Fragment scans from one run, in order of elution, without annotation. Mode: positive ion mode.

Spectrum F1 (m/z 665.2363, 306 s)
{"mz_array": [89.061, 133.088, 177.112, 337.105, 338.108, 351.123, 352.126], "intensity_array": [8, 5, 4, 64, 12, 100, 20]}

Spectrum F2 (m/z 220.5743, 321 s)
{"mz_array": [77.040, 95.049, 105.035, 106.039, 150.987, 161.995, 164.990, 179.002, 197.014, 215.024], "intensity_array": [12, 11, 100, 17, 19, 11, 11, 21, 38, 42]}

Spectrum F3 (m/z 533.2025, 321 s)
{"mz_array": [105.034, 106.037, 163.076, 197.012, 362.130, 363.131, 503.139, 531.357], "intensity_array": [24, 4, 13, 4, 100, 7, 8, 5]}

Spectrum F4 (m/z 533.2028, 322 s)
{"mz_array": [99.868, 105.030, 163.078, 239.120, 277.183, 362.131, 366.153, 531.260, 531.311, 531.364], "intensity_array": [15, 27, 21, 16, 18, 100, 19, 19, 19, 40]}

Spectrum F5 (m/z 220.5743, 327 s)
{"mz_array": [77.038, 105.034, 153.993, 160.995, 179.001, 197.013, 199.019, 209.062, 215.026, 216.028], "intensity_array": [18, 100, 9, 12, 18, 45, 7, 12, 16, 7]}

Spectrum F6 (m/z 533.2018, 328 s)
{"mz_array": [105.034, 160.992, 163.076, 179.002, 197.013, 215.023, 301.111, 362.129, 363.134, 503.140], "intensity_array": [35, 7, 23, 6, 7, 5, 13, 100, 9, 10]}

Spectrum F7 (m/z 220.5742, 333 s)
{"mz_array": [77.038, 95.088, 105.034, 106.034, 150.985, 160.992, 163.078, 178.999, 197.014, 215.024], "intensity_array": [19, 4, 100, 10, 4, 25, 16, 13, 18, 15]}

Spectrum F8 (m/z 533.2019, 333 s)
{"mz_array": [105.034, 160.992, 163.076, 179.002, 197.014, 215.024, 301.110, 362.129, 363.132, 503.139], "intensity_array": [36, 11, 26, 9, 7, 6, 23, 100, 12, 11]}

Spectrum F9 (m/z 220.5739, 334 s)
{"mz_array": [77.038, 81.033, 105.034, 106.038, 117.002, 160.992, 163.073, 179.005, 197.014, 215.024], "intensity_array": [8, 16, 100, 15, 11, 23, 27, 13, 42, 31]}

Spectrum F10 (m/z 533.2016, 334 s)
{"mz_array": [105.034, 160.992, 163.077, 179.003, 197.014, 215.023, 301.110, 362.129, 363.131, 503.139], "intensity_array": [40, 6, 32, 9, 7, 5, 21, 100, 11, 13]}

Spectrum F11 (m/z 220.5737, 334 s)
{"mz_array": [77.039, 81.033, 105.034, 106.037, 148.970, 160.992, 163.076, 179.004, 197.011, 215.026], "intensity_array": [13, 5, 100, 9, 4, 18, 8, 20, 12, 10]}

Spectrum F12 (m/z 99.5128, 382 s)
{"mz_array": [78.999, 79.020, 87.005, 88.004, 97.011, 98.007], "intensity_array": [10, 12, 12, 28, 100, 12]}

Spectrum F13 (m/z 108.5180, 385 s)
{"mz_array": [77.997, 82.998, 87.006, 88.005, 94.013, 96.010, 97.010, 98.010, 98.873, 106.016], "intensity_array": [11, 20, 61, 29, 10, 100, 18, 34, 9, 60]}

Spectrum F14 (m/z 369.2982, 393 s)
{"mz_array": [162.970, 168.998, 174.987, 285.138, 305.141, 321.160, 322.177, 323.155, 341.166, 369.298], "intensity_array": [5, 5, 8, 5, 5, 6, 8, 11, 8, 100]}

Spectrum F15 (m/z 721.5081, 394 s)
{"mz_array": [89.060, 123.050, 133.091, 305.129, 309.274, 485.346, 563.398, 624.336, 719.474, 721.512], "intensity_array": [2, 2, 3, 2, 4, 2, 2, 3, 3, 100]}

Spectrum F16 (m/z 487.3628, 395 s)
{"mz_array": [126.058, 147.083, 348.786, 352.218, 424.673, 471.332, 485.117, 485.287, 485.354, 487.363], "intensity_array": [4, 4, 4, 5, 5, 4, 40, 4, 5, 100]}

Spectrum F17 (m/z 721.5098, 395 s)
{"mz_array": [245.204, 246.032, 282.275, 309.286, 325.119, 333.185, 395.373, 415.186, 718.553, 721.508], "intensity_array": [3, 3, 3, 5, 3, 3, 3, 3, 3, 100]}

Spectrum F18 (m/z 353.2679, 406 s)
{"mz_array": [115.963, 118.079, 155.017, 193.133, 198.189, 251.245, 279.132, 331.296, 333.290, 353.265], "intensity_array": [11, 9, 7, 8, 8, 8, 8, 19, 9, 100]}

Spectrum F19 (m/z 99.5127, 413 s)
{"mz_array": [78.999, 83.999, 88.004, 89.003, 94.026, 96.863, 97.010, 98.006], "intensity_array": [8, 5, 60, 13, 6, 3, 100, 7]}

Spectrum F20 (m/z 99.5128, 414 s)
{"mz_array": [78.998, 83.996, 88.004, 89.003, 96.009, 97.010, 98.007], "intensity_array": [22, 5, 42, 17, 5, 100, 24]}

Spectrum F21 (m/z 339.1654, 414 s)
{"mz_array": [128.984, 140.986, 170.998, 179.039, 181.055, 189.006, 203.026, 239.058, 337.107, 337.164], "intensity_array": [10, 20, 13, 11, 10, 23, 11, 11, 100, 21]}

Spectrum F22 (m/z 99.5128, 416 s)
{"mz_array": [78.998, 79.996, 83.996, 88.004, 89.002, 97.010], "intensity_array": [15, 4, 12, 32, 9, 100]}

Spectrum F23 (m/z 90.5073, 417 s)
{"mz_array": [76.079, 76.931, 87.004, 88.006, 88.024], "intensity_array": [45, 19, 38, 100, 26]}

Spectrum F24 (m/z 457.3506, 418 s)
{"mz_array": [95.087, 135.117, 138.986, 196.897, 217.040, 228.207, 241.187, 307.271, 325.172, 457.353], "intensity_array": [7, 10, 9, 8, 10, 8, 7, 9, 8, 100]}

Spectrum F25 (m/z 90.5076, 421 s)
{"mz_array": [78.522, 79.501, 88.006, 88.524, 88.996], "intensity_array": [22, 26, 100, 23, 30]}

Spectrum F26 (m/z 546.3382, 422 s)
{"mz_array": [95.011, 263.047, 309.283, 310.285, 319.111, 375.171, 431.242, 432.232, 487.300, 488.293], "intensity_array": [44, 50, 49, 30, 81, 81, 71, 27, 100, 33]}

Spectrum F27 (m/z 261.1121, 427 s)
{"mz_array": [117.957, 130.957, 141.167, 146.897, 160.991, 165.952, 201.031, 212.886, 234.901, 261.112], "intensity_array": [12, 18, 19, 12, 16, 14, 14, 16, 12, 100]}

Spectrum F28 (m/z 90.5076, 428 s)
{"mz_array": [76.019, 78.998, 79.020, 88.005, 88.022, 89.004], "intensity_array": [52, 66, 26, 100, 22, 43]}

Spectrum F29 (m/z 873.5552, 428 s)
{"mz_array": [117.072, 129.070, 135.077, 142.008, 155.015, 283.067, 310.275, 319.109, 592.295, 873.555], "intensity_array": [5, 5, 5, 5, 6, 5, 6, 5, 6, 100]}

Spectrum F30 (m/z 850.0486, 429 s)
{"mz_array": [175.988, 227.923, 236.961, 246.914, 309.283, 371.131, 800.977, 808.001, 809.006, 850.037], "intensity_array": [7, 15, 10, 7, 24, 7, 7, 100, 16, 10]}

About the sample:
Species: Homo sapiens
Acquired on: maXis
Extract: 90% ethanol
Clinical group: rotavirus vaccine responder
Cesarean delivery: No
Treatment: antibiotic use: <1 week
Material: stool
Project: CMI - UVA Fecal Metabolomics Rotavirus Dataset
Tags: CMI, GNPS, Fecal, Metabolomics
